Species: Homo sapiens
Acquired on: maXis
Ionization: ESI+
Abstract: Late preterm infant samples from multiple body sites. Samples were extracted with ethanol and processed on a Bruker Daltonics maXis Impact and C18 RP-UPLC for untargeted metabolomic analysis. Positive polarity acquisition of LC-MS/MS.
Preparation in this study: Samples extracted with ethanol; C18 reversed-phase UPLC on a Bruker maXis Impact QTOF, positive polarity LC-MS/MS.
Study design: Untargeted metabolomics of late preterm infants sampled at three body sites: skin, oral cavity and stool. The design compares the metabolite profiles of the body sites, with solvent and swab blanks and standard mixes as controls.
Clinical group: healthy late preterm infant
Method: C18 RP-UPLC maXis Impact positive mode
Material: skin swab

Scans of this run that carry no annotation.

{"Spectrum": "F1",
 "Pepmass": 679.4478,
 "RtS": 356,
 "mz_array": [679.4522,677.4324,368.2079,367.2046,366.1364,365.1922,365.1327,338.1037,337.1017,335.2183],
 "intensity_array": [1.000,0.157,0.090,0.331,0.242,0.126,0.985,0.082,0.413,0.194]}

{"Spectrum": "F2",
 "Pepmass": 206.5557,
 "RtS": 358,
 "mz_array": [197.0110,178.9991,160.9914,150.9841,116.9991,105.0335,95.0472,77.0395],
 "intensity_array": [0.993,0.455,0.163,0.241,0.090,1.000,0.112,0.087]}

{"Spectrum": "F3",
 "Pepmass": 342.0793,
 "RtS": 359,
 "mz_array": [283.0240,238.9987,212.9826,195.0089,168.9932,163.0743,150.9835,150.0614,149.0580,105.0326],
 "intensity_array": [0.234,0.259,0.202,0.133,0.122,0.100,0.249,0.084,0.804,1.000]}

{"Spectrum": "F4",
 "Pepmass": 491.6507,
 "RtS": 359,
 "mz_array": [476.1062,475.1021,389.0869,371.0769,335.0957,334.0932,285.0616,215.0212,149.0583,105.0326],
 "intensity_array": [0.073,0.284,0.082,0.120,0.123,1.000,0.078,0.093,0.521,0.291]}

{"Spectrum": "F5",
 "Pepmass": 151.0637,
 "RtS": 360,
 "mz_array": [149.0585,106.0371,105.0342,96.0517,95.0483,77.0380],
 "intensity_array": [0.188,0.155,1.000,0.035,0.335,0.198]}

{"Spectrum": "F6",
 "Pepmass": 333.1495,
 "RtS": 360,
 "mz_array": [215.0212,197.0111,179.0001,150.0617,149.0584,105.0325],
 "intensity_array": [0.104,0.069,0.034,0.105,1.000,0.326]}

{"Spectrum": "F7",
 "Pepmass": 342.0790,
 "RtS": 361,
 "mz_array": [283.0235,238.9983,212.9830,195.0085,168.9926,163.0739,150.9831,149.0584,106.0360,105.0327],
 "intensity_array": [0.259,0.182,0.199,0.094,0.104,0.109,0.161,0.721,0.087,1.000]}

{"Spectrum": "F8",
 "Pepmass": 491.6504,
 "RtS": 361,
 "mz_array": [476.1064,475.1025,389.0879,371.0778,335.0955,334.0933,285.0627,215.0212,149.0587,105.0325],
 "intensity_array": [0.070,0.263,0.085,0.114,0.125,1.000,0.079,0.093,0.538,0.287]}

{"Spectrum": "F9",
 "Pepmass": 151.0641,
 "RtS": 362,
 "mz_array": [149.0584,106.0369,105.0343,96.0513,95.0481,77.0379],
 "intensity_array": [0.191,0.154,1.000,0.039,0.317,0.173]}

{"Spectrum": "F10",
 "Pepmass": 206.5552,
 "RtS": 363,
 "mz_array": [197.0111,178.9997,160.9869,117.0008,105.0330,95.0488],
 "intensity_array": [0.890,0.514,0.136,0.073,1.000,0.183]}

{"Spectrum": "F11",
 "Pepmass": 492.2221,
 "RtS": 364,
 "mz_array": [476.1064,475.1022,389.0873,371.0777,335.0961,334.0932,285.0623,215.0211,149.0583,105.0325],
 "intensity_array": [0.068,0.266,0.088,0.121,0.099,1.000,0.084,0.096,0.537,0.305]}

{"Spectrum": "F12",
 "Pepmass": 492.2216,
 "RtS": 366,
 "mz_array": [476.1056,475.1016,389.0872,371.0772,335.0956,334.0929,285.0619,215.0213,149.0582,105.0325],
 "intensity_array": [0.070,0.262,0.088,0.120,0.100,1.000,0.081,0.100,0.556,0.303]}

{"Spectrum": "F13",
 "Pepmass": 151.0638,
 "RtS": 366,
 "mz_array": [149.0587,106.0373,105.0342,96.0515,95.0482,77.0381],
 "intensity_array": [0.192,0.171,1.000,0.033,0.325,0.188]}

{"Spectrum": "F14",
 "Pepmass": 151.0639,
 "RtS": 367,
 "mz_array": [149.0578,106.0367,105.0344,96.0513,95.0482,77.0381],
 "intensity_array": [0.182,0.144,1.000,0.032,0.336,0.198]}

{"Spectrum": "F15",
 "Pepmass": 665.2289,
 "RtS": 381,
 "mz_array": [371.2086,353.1968,352.1208,351.1165,338.1039,337.2312,337.1014],
 "intensity_array": [0.115,0.031,0.210,1.000,0.141,0.036,0.741]}

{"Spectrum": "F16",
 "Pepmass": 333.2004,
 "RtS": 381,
 "mz_array": [333.1970,331.1838,247.0816,215.0197,150.0629,149.0584,105.0322],
 "intensity_array": [0.057,0.044,0.043,0.085,0.115,1.000,0.286]}

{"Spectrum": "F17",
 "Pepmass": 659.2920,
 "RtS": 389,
 "mz_array": [365.1270,348.1544,347.1559,346.1804,345.1760,338.1069,337.1023,331.1867,291.0970,289.1180],
 "intensity_array": [0.090,0.073,0.732,0.183,1.000,0.056,0.451,0.070,0.131,0.078]}

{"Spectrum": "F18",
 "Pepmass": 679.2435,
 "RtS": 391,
 "mz_array": [677.4363,677.3760,367.1371,366.1376,365.1328,338.1051,337.1014,335.2148],
 "intensity_array": [0.064,0.030,0.036,0.206,1.000,0.140,0.665,0.030]}

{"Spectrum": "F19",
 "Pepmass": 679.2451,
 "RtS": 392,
 "mz_array": [366.1359,365.1325,338.1046,337.1011,335.2160],
 "intensity_array": [0.169,0.712,0.196,1.000,0.051]}

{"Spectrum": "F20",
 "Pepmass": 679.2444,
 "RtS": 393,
 "mz_array": [366.1348,365.1321,338.1040,337.2307,337.1011,335.2153,335.1872],
 "intensity_array": [0.162,0.683,0.212,0.032,1.000,0.045,0.033]}

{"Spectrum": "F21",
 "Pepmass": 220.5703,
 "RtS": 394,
 "mz_array": [216.0258,215.0209,198.0142,197.0104,178.9993,168.9907,160.9898,150.9833,105.0333,95.0479],
 "intensity_array": [0.073,1.000,0.057,0.585,0.285,0.150,0.113,0.227,0.562,0.139]}

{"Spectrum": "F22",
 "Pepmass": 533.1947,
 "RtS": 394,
 "mz_array": [531.3572,521.1410,504.1341,503.1330,399.1068,363.1263,362.1241,215.0189,163.0732,105.0324],
 "intensity_array": [0.137,0.113,0.258,1.000,0.097,0.133,0.865,0.124,0.591,0.658]}

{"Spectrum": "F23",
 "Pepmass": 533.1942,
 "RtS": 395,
 "mz_array": [531.3494,504.1375,503.1326,363.1225,362.1225,215.0203,163.0741,149.0606,106.0337,105.0326],
 "intensity_array": [0.470,0.302,1.000,0.107,0.804,0.139,0.801,0.098,0.095,0.816]}

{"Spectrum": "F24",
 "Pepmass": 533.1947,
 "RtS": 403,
 "mz_array": [521.1425,504.1356,503.1326,399.1077,381.0973,362.1237,301.1060,215.0206,163.0738,105.0322],
 "intensity_array": [0.378,0.279,0.978,0.607,0.173,0.966,0.354,0.159,1.000,0.914]}

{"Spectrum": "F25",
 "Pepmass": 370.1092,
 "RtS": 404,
 "mz_array": [253.0131,209.0225,163.0733,106.0358,105.0323,95.0483],
 "intensity_array": [0.112,0.062,0.446,0.072,1.000,0.030]}

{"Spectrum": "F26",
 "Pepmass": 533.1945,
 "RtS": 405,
 "mz_array": [521.1419,504.1360,503.1320,399.1070,381.0969,362.1234,301.1060,215.0207,163.0737,105.0322],
 "intensity_array": [0.302,0.315,0.992,0.610,0.173,0.954,0.377,0.169,1.000,0.851]}

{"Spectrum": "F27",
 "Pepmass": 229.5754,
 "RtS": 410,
 "mz_array": [216.0248,215.0206,214.9674,197.0102,179.0008,160.9878,106.0346,105.0330,95.0475,77.0368],
 "intensity_array": [0.070,1.000,0.038,0.559,0.251,0.128,0.035,0.601,0.075,0.060]}

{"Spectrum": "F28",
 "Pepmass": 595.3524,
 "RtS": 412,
 "mz_array": [593.6686,593.3345,451.2234,407.1971,291.2311,247.2034,177.1120,133.0834,121.0626,89.0586],
 "intensity_array": [0.718,1.000,0.136,0.162,0.138,0.211,0.220,0.450,0.229,0.250]}

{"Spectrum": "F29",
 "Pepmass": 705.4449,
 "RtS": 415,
 "mz_array": [702.4224,366.1444,365.1412,133.0878],
 "intensity_array": [0.034,0.188,1.000,0.041]}

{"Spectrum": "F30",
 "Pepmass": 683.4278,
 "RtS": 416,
 "mz_array": [683.4208,680.9163,680.4114,366.1464,341.2734,291.2373,247.2096,177.1154,133.0883,89.0613],
 "intensity_array": [1.000,0.064,0.082,0.039,0.034,0.035,0.047,0.036,0.079,0.039]}

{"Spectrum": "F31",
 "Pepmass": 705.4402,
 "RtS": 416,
 "mz_array": [705.4342,703.4330,702.9281,702.4265,366.1469,365.1426,291.2379,247.2103,177.1158,133.0884],
 "intensity_array": [1.000,0.029,0.062,0.073,0.106,0.607,0.039,0.040,0.041,0.073]}

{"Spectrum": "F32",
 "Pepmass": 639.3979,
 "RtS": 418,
 "mz_array": [639.3929,637.3848,636.8879,636.3834,291.2369,247.2100,177.1160,133.0886,121.0667,89.0613],
 "intensity_array": [1.000,0.030,0.062,0.104,0.026,0.047,0.035,0.063,0.028,0.037]}

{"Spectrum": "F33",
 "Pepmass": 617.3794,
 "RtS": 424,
 "mz_array": [617.3765,540.0124,320.2317,319.2281],
 "intensity_array": [0.310,0.064,0.186,1.000]}

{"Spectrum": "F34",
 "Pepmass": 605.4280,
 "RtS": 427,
 "mz_array": [605.4287,603.3746,603.2117,602.8704,602.3656,602.2154,365.1378,319.2307,177.1142,133.0871],
 "intensity_array": [1.000,0.080,0.016,0.036,0.053,0.028,0.032,0.018,0.015,0.031]}

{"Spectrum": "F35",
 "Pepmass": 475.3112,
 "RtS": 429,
 "mz_array": [475.3094,473.3491,472.8046,472.3015],
 "intensity_array": [0.328,1.000,0.073,0.113]}

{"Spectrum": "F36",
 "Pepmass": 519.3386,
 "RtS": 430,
 "mz_array": [519.3372,517.3744,516.8287,516.3273,133.0866],
 "intensity_array": [0.865,1.000,0.068,0.122,0.037]}

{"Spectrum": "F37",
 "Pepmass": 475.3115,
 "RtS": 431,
 "mz_array": [475.3095,473.3489,472.8040,472.3003,89.0600],
 "intensity_array": [0.571,1.000,0.128,0.198,0.032]}

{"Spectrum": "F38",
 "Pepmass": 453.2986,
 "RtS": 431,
 "mz_array": [453.2963,451.2919,450.7900,450.2885,428.2747,277.0975,251.0808,133.0889,102.0690,89.0601],
 "intensity_array": [1.000,0.167,0.416,0.546,0.060,0.044,0.050,0.083,0.042,0.052]}

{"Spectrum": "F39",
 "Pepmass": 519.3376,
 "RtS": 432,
 "mz_array": [519.3368,517.3757,516.8281,516.3314,133.0876],
 "intensity_array": [0.771,1.000,0.085,0.120,0.045]}

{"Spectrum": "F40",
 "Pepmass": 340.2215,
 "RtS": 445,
 "mz_array": [340.2216,321.1255,318.2078,298.2750,277.0977,251.0817,233.0717,207.0554,163.0766,105.0343],
 "intensity_array": [1.000,0.090,0.151,0.139,0.166,0.329,0.123,0.152,0.158,0.145]}

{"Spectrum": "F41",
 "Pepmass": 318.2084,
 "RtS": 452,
 "mz_array": [318.2090,277.0971,251.0829,233.0708,227.1061,207.0569,183.0798,161.0661,150.0644,149.0606],
 "intensity_array": [1.000,0.213,0.368,0.178,0.141,0.273,0.137,0.132,0.149,0.169]}

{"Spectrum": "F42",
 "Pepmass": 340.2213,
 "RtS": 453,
 "mz_array": [340.2216,318.2079,298.2777,280.2662,277.0976,251.0835,249.1182,233.0735,163.0771,105.0339],
 "intensity_array": [1.000,0.139,0.483,0.260,0.146,0.188,0.132,0.127,0.182,0.219]}

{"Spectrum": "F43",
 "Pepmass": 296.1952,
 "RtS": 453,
 "mz_array": [296.1949,277.0993,251.0827,233.0701,207.0564,205.0927,183.0795,181.0398,163.0293,161.0665],
 "intensity_array": [1.000,0.312,0.577,0.297,0.372,0.297,0.227,0.181,0.258,0.302]}

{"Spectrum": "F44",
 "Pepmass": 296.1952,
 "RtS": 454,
 "mz_array": [296.1945,277.1005,251.0820,233.0702,207.0566,205.0936,183.0795,163.0295,161.0659,139.0522],
 "intensity_array": [1.000,0.372,0.457,0.289,0.382,0.280,0.297,0.184,0.334,0.170]}

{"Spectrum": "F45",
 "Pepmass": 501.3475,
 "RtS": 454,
 "mz_array": [499.3649,459.3047,444.3435,443.3374,319.1389,275.1127,274.1837],
 "intensity_array": [0.654,0.183,0.232,1.000,0.145,0.130,0.161]}

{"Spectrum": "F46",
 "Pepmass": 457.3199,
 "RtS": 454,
 "mz_array": [457.3218,455.3521,437.3470,399.3117,247.1710,233.1564,231.1767,229.1592,207.1760,189.1665],
 "intensity_array": [1.000,0.076,0.048,0.052,0.037,0.042,0.016,0.073,0.076,0.033]}

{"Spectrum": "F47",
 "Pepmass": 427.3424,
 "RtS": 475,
 "mz_array": [427.3423,381.3176,239.1829,225.0798,197.0809,179.0772,151.0779,119.0876,109.1053],
 "intensity_array": [1.000,0.022,0.021,0.056,0.051,0.021,0.024,0.020,0.022]}

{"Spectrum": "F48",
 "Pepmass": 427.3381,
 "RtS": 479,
 "mz_array": [427.3395,381.3167,340.2819,273.2226,271.1675,201.1225,175.1162,137.1313,121.1002],
 "intensity_array": [1.000,0.125,0.051,0.029,0.026,0.022,0.026,0.024,0.024]}

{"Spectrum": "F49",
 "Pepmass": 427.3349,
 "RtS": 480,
 "mz_array": [427.3395,425.3387,409.3481,382.3215,381.3178,340.2758,325.2559,187.1150,185.1338,93.0714],
 "intensity_array": [1.000,0.034,0.033,0.045,0.099,0.067,0.032,0.034,0.043,0.038]}

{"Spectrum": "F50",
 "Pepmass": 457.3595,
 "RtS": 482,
 "mz_array": [457.3539,455.3557,439.3602,438.3462,437.3438,422.3526,421.3496,215.1437,133.1024,95.0854],
 "intensity_array": [1.000,0.659,0.086,0.028,0.097,0.092,0.318,0.034,0.032,0.035]}

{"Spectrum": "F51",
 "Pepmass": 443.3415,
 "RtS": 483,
 "mz_array": [443.3374,441.3232,427.3228,422.3456,409.3482,381.3168,259.0379,145.1010,133.1041,123.1189],
 "intensity_array": [1.000,0.374,0.076,0.039,0.034,0.068,0.060,0.034,0.036,0.032]}

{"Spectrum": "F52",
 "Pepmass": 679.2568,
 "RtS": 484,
 "mz_array": [677.4847,367.1447,366.1416,365.1389,338.1092,337.1082],
 "intensity_array": [0.677,0.048,0.245,1.000,0.076,0.475]}

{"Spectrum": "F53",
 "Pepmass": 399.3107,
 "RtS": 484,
 "mz_array": [399.3112,397.2938,383.3297,133.9753,115.9629],
 "intensity_array": [1.000,0.135,0.074,0.061,0.047]}

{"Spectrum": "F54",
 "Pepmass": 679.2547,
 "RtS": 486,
 "mz_array": [677.4849,367.1486,366.1414,365.1388,338.1098,337.1071],
 "intensity_array": [0.642,0.031,0.275,1.000,0.091,0.511]}

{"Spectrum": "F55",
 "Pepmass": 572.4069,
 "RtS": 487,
 "mz_array": [572.4125,570.4105,569.4052,389.2554,365.1384,337.1087,313.2028,261.1102,175.1343,117.0924],
 "intensity_array": [0.263,0.510,1.000,0.347,0.256,0.508,0.202,0.287,0.260,0.351]}

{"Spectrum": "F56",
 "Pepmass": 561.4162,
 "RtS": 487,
 "mz_array": [559.4188,559.3834,559.3063,558.3591,175.1332,157.1231,117.0908,108.0858],
 "intensity_array": [0.698,1.000,0.074,0.098,0.087,0.065,0.075,0.054]}

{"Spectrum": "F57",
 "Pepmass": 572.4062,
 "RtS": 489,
 "mz_array": [570.4079,569.4018,563.3829,505.3383,447.2918,389.2515,365.1394,337.1054,261.1130,117.0922],
 "intensity_array": [0.501,1.000,0.182,0.318,0.173,0.226,0.212,0.603,0.241,0.349]}

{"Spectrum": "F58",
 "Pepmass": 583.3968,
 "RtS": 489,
 "mz_array": [583.3956,581.3996,581.2654,580.8950,580.3569,558.0121,483.3705,267.1539,133.0875,117.0884],
 "intensity_array": [1.000,0.032,0.016,0.019,0.016,0.027,0.027,0.015,0.017,0.023]}

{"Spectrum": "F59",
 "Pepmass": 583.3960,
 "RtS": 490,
 "mz_array": [583.3955,581.3948,320.0627,265.0021,264.0013,262.9955,244.9860,235.0014,219.0087,180.9899],
 "intensity_array": [1.000,0.058,0.054,0.045,0.119,0.194,0.044,0.106,0.041,0.134]}

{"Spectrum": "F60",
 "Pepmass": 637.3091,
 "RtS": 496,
 "mz_array": [637.3076,582.2492,581.2474,526.1861,525.1823,393.0856,337.1086,337.0251,325.2004,147.1191],
 "intensity_array": [0.427,0.334,1.000,0.094,0.301,0.343,0.137,0.266,0.175,0.064]}
